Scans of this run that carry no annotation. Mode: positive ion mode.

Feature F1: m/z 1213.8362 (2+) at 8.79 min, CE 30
ion 169.182: 14
ion 184.073: 100
ion 429.798: 13
ion 439.123: 13
ion 524.310: 15
ion 645.482: 23

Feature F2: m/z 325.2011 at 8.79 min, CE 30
ion 67.394: 99
ion 84.796: 89
ion 113.565: 99
ion 181.742: 92
ion 243.765: 100

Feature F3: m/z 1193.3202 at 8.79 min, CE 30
ion 184.074: 100
ion 277.093: 26
ion 355.612: 25

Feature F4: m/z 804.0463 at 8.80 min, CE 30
ion 86.096: 8
ion 95.086: 1
ion 125.000: 2
ion 146.982: 11
ion 184.073: 100
ion 185.077: 2
ion 524.313: 2
ion 550.846: 1
ion 620.472: 4
ion 621.490: 2
ion 631.472: 5
ion 632.478: 3
ion 736.844: 1
ion 744.469: 2
ion 755.464: 2

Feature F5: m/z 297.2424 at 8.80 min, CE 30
ion 54.964: 100
ion 83.288: 97
ion 145.428: 89
ion 174.689: 98
ion 276.684: 98

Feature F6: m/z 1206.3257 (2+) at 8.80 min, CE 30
ion 184.073: 100
ion 306.297: 7
ion 312.267: 6
ion 488.448: 6
ion 490.327: 8
ion 524.315: 12
ion 525.319: 8
ion 587.712: 7
ion 631.472: 14
ion 632.478: 11
ion 645.503: 7
ion 736.668: 6
ion 792.552: 10
ion 814.537: 14
ion 815.540: 13
ion 828.556: 9

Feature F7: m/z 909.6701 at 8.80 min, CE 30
ion 101.055: 5
ion 184.073: 100
ion 300.014: 8
ion 301.013: 7
ion 524.316: 11
ion 792.562: 5
ion 828.571: 6
ion 889.926: 5

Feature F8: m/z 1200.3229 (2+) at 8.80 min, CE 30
ion 184.073: 100
ion 198.624: 8
ion 258.927: 7
ion 524.314: 12
ion 631.473: 19
ion 647.911: 7
ion 648.818: 7
ion 755.463: 13
ion 756.459: 10
ion 792.547: 13
ion 814.537: 18
ion 815.543: 13
ion 886.170: 8
ion 2188.235: 7

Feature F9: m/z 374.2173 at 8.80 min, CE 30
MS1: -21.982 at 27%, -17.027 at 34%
ion 126.120: 100
ion 139.131: 70
ion 144.092: 78
ion 229.887: 79

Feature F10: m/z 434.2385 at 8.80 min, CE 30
ion 64.437: 91
ion 65.177: 90
ion 65.925: 97
ion 81.490: 100
ion 99.667: 98
ion 104.502: 82
ion 190.039: 83
ion 229.912: 92

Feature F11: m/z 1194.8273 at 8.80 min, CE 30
ion 184.074: 100
ion 205.057: 14
ion 620.965: 15
ion 678.801: 15

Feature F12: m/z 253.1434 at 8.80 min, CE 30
ion 50.582: 86
ion 57.293: 85
ion 80.677: 84
ion 95.347: 82
ion 96.360: 94
ion 101.278: 100
ion 186.268: 90
ion 210.101: 92
ion 228.899: 81

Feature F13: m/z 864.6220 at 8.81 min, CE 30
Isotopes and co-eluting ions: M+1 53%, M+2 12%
ion 133.236: 4
ion 169.497: 4
ion 184.073: 100
ion 208.501: 4
ion 230.370: 4
ion 351.248: 4
ion 806.575: 5

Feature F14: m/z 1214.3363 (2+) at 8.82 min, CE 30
ion 184.074: 100
ion 316.633: 28
ion 374.813: 23
ion 450.717: 23
ion 526.334: 24
ion 558.637: 25
ion 646.490: 25
ion 1194.573: 29
ion 2104.081: 25

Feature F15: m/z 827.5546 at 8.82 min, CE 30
ion 146.982: 76
ion 184.074: 63
ion 474.910: 7
ion 502.331: 9
ion 524.310: 8
ion 537.780: 7
ion 623.504: 29
ion 645.485: 100
ion 769.483: 30

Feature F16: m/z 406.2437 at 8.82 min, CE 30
ion 53.441: 86
ion 58.142: 82
ion 71.914: 87
ion 74.148: 87
ion 79.889: 80
ion 87.681: 100
ion 92.284: 93
ion 107.203: 86
ion 112.599: 89
ion 137.950: 95
ion 178.635: 81

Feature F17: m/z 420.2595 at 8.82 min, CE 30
ion 62.014: 99
ion 116.831: 100
ion 133.411: 99

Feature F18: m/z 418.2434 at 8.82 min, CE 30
ion 55.930: 100
ion 111.762: 93
ion 130.963: 94

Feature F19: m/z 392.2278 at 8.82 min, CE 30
ion 71.086: 13
ion 149.023: 100
ion 150.027: 39
ion 191.837: 15
ion 226.081: 13

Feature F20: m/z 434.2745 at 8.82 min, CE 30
ion 58.127: 86
ion 60.500: 99
ion 80.056: 79
ion 94.477: 92
ion 122.727: 89
ion 129.040: 93
ion 139.228: 100
ion 156.407: 98
ion 204.169: 95
ion 265.372: 90
ion 301.602: 97
ion 347.547: 92

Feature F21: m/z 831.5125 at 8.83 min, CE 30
ion 124.999: 2
ion 184.073: 100
ion 185.077: 11

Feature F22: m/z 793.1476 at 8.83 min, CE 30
ion 86.096: 3
ion 125.000: 2
ion 184.073: 100
ion 185.077: 5

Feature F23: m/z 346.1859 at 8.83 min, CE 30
ion 65.045: 73
ion 73.397: 82
ion 75.140: 88
ion 165.039: 100
ion 209.443: 79

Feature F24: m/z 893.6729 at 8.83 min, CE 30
ion 113.535: 62
ion 136.383: 79
ion 184.073: 100
ion 382.436: 64
ion 436.213: 67

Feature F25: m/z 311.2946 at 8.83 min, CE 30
ion 412.920: 88
ion 1101.179: 88
ion 1986.691: 100

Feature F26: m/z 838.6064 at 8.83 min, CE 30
ion 184.073: 100
ion 225.012: 25
ion 281.911: 24
ion 653.533: 28

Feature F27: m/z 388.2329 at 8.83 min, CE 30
ion 54.704: 88
ion 69.497: 100
ion 132.729: 95
ion 167.323: 83

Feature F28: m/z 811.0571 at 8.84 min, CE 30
ion 86.096: 16
ion 104.107: 3
ion 125.000: 4
ion 146.982: 3
ion 184.073: 100
ion 185.077: 26
ion 186.078: 26
ion 187.080: 5
ion 212.963: 3
ion 390.932: 3
ion 521.516: 3
ion 524.313: 10
ion 602.368: 3
ion 609.493: 4
ion 631.471: 4
ion 632.465: 4

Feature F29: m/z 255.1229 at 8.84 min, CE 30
ion 51.352: 97
ion 68.751: 78
ion 107.303: 93
ion 118.464: 97
ion 132.992: 91
ion 134.837: 94
ion 169.457: 93
ion 191.135: 100

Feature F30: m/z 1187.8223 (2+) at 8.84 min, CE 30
ion 171.551: 12
ion 184.073: 100
ion 389.630: 12
ion 631.470: 15
ion 814.540: 17
ion 1460.442: 16
ion 1755.416: 14
ion 1833.664: 14
ion 1863.042: 13

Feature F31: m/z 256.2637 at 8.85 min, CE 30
ion 58.608: 20
ion 66.602: 16
ion 76.788: 18
ion 153.309: 17
ion 256.263: 100

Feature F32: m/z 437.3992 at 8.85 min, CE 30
ion 80.014: 94
ion 98.130: 82
ion 193.237: 94
ion 308.074: 100

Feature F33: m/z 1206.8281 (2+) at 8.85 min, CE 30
ion 184.073: 100
ion 191.739: 18
ion 198.443: 20
ion 235.814: 19
ion 373.365: 20
ion 480.008: 20
ion 497.616: 20
ion 524.315: 57
ion 525.315: 39
ion 1208.331: 44

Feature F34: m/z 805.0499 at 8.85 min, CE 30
ion 86.096: 5
ion 124.999: 2
ion 146.982: 2
ion 184.073: 100
ion 185.077: 4
ion 423.381: 1
ion 524.318: 1
ion 632.470: 2
ion 675.568: 1
ion 787.475: 1

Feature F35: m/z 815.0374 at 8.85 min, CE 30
ion 86.096: 25
ion 91.054: 1
ion 93.070: 1
ion 95.085: 2
ion 117.069: 1
ion 119.086: 2
ion 131.086: 1
ion 135.117: 1
ion 146.982: 71
ion 149.132: 1
ion 184.073: 1
ion 325.274: 9
ion 326.276: 1
ion 453.239: 2
ion 487.223: 5
ion 488.231: 1
ion 609.487: 10
ion 610.491: 4
ion 631.469: 100
ion 632.473: 46
ion 755.461: 29
ion 756.464: 12

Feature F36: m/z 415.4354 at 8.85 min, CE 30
ion 53.536: 83
ion 60.617: 68
ion 116.407: 77
ion 119.084: 100
ion 341.182: 85

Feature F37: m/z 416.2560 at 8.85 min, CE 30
ion 86.467: 37
ion 341.179: 100

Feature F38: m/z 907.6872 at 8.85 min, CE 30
ion 218.059: 72
ion 286.760: 82
ion 300.017: 100
ion 355.132: 68

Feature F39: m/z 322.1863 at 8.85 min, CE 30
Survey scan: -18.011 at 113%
ion 89.817: 99
ion 126.945: 76
ion 144.791: 100

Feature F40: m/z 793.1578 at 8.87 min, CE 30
ion 86.096: 3
ion 125.000: 2
ion 184.073: 100
ion 185.076: 5

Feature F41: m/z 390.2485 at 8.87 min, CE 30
ion 50.665: 26
ion 56.640: 26
ion 63.302: 28
ion 104.942: 25
ion 149.024: 100
ion 219.037: 25
ion 242.709: 24

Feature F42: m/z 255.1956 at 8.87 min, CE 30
ion 97.166: 86
ion 146.503: 100
ion 175.070: 94

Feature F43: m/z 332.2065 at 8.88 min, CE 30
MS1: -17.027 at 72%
ion 86.580: 95
ion 161.763: 100
ion 233.174: 97

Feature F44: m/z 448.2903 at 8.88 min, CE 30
ion 102.080: 100
ion 160.808: 88
ion 180.210: 82
ion 403.137: 87

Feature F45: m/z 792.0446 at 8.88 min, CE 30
ion 86.096: 3
ion 124.999: 1
ion 184.073: 100

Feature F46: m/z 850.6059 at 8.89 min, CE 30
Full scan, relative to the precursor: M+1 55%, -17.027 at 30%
ion 104.108: 1
ion 184.073: 100
ion 185.076: 2
ion 792.558: 5

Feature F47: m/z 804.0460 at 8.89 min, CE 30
ion 86.096: 9
ion 95.085: 1
ion 106.969: 1
ion 125.001: 2
ion 146.982: 8
ion 173.216: 1
ion 184.073: 100
ion 185.078: 2
ion 198.853: 1
ion 397.825: 1
ion 490.331: 2
ion 524.313: 4
ion 620.477: 3
ion 631.470: 8
ion 632.474: 5
ion 744.466: 1
ion 755.468: 4
ion 792.556: 2

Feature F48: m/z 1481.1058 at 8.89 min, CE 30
ion 184.043: 2
ion 184.073: 100
ion 185.077: 6
ion 792.552: 2
ion 1064.484: 1

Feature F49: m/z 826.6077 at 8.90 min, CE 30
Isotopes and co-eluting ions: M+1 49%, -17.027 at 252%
ion 132.135: 4
ion 177.161: 5
ion 184.073: 100
ion 185.077: 5
ion 336.052: 5
ion 400.432: 4
ion 460.322: 5
ion 589.484: 5

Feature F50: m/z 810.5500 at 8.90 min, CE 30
ion 86.097: 10
ion 146.982: 7
ion 150.199: 4
ion 166.196: 5
ion 184.073: 100
ion 185.076: 25
ion 186.078: 20
ion 313.105: 5
ion 730.541: 5

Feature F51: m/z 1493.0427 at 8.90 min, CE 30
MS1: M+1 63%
ion 184.073: 100
ion 1088.983: 8
ion 1116.543: 8
ion 1159.168: 8

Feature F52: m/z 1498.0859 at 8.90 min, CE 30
ion 184.073: 100
ion 198.090: 2
ion 304.867: 1
ion 645.755: 1
ion 727.131: 1
ion 730.546: 5
ion 768.553: 4

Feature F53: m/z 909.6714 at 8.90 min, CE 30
ion 152.873: 4
ion 184.073: 100
ion 226.019: 4
ion 300.014: 9
ion 301.013: 9
ion 352.770: 4
ion 490.326: 7
ion 524.315: 8
ion 792.547: 7

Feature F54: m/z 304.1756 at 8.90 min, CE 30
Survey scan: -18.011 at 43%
ion 66.741: 90
ion 74.682: 76
ion 93.714: 83
ion 99.865: 95
ion 209.598: 100
ion 264.463: 87

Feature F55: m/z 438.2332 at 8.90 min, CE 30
ion 50.938: 76
ion 117.916: 100
ion 118.142: 73
ion 133.086: 100
ion 309.855: 74
ion 414.867: 87

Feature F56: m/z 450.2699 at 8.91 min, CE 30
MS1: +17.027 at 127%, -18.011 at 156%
ion 61.947: 77
ion 78.564: 92
ion 88.112: 100
ion 218.942: 83

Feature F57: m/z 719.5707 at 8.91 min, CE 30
ion 101.569: 3
ion 184.073: 100
ion 185.077: 11
ion 224.432: 4
ion 693.276: 4

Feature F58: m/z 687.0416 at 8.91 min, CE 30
ion 170.029: 89
ion 205.872: 98
ion 207.257: 83
ion 243.156: 100
ion 681.228: 96

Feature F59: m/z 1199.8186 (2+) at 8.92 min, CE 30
ion 184.073: 100
ion 189.659: 6
ion 281.895: 8
ion 281.941: 6
ion 490.326: 10
ion 524.323: 12
ion 577.326: 7
ion 631.469: 31
ion 632.471: 13
ion 656.480: 7
ion 755.453: 13
ion 792.559: 12
ion 814.533: 28
ion 815.535: 12
ion 1158.831: 8

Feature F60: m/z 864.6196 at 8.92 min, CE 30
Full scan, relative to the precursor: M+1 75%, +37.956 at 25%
ion 101.027: 9
ion 184.073: 100
ion 225.084: 7
ion 236.796: 7
ion 432.516: 8
ion 478.388: 9

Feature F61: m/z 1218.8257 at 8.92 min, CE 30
ion 146.982: 42
ion 184.073: 100
ion 631.472: 20
ion 797.970: 18

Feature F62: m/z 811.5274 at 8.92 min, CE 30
ion 125.000: 13
ion 184.074: 100
ion 186.080: 17
ion 235.829: 15
ion 458.722: 15
ion 524.314: 24
ion 697.639: 13
ion 794.249: 15

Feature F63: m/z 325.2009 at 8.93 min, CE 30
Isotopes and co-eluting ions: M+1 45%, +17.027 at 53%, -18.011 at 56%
ion 58.678: 94
ion 60.545: 100
ion 105.025: 89
ion 198.796: 82

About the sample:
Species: Caenorhabditis elegans
Instrument: Thermo Orbitrap ID-X Tribrid
This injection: time: day 1 adult; material: whole worms (day 1 adults); genotype: wild type; method: positive mode lipidomics, C18; medium: NGM plates with OP50, 51 mM NaCl; sample source: C.Elegans tissue
Data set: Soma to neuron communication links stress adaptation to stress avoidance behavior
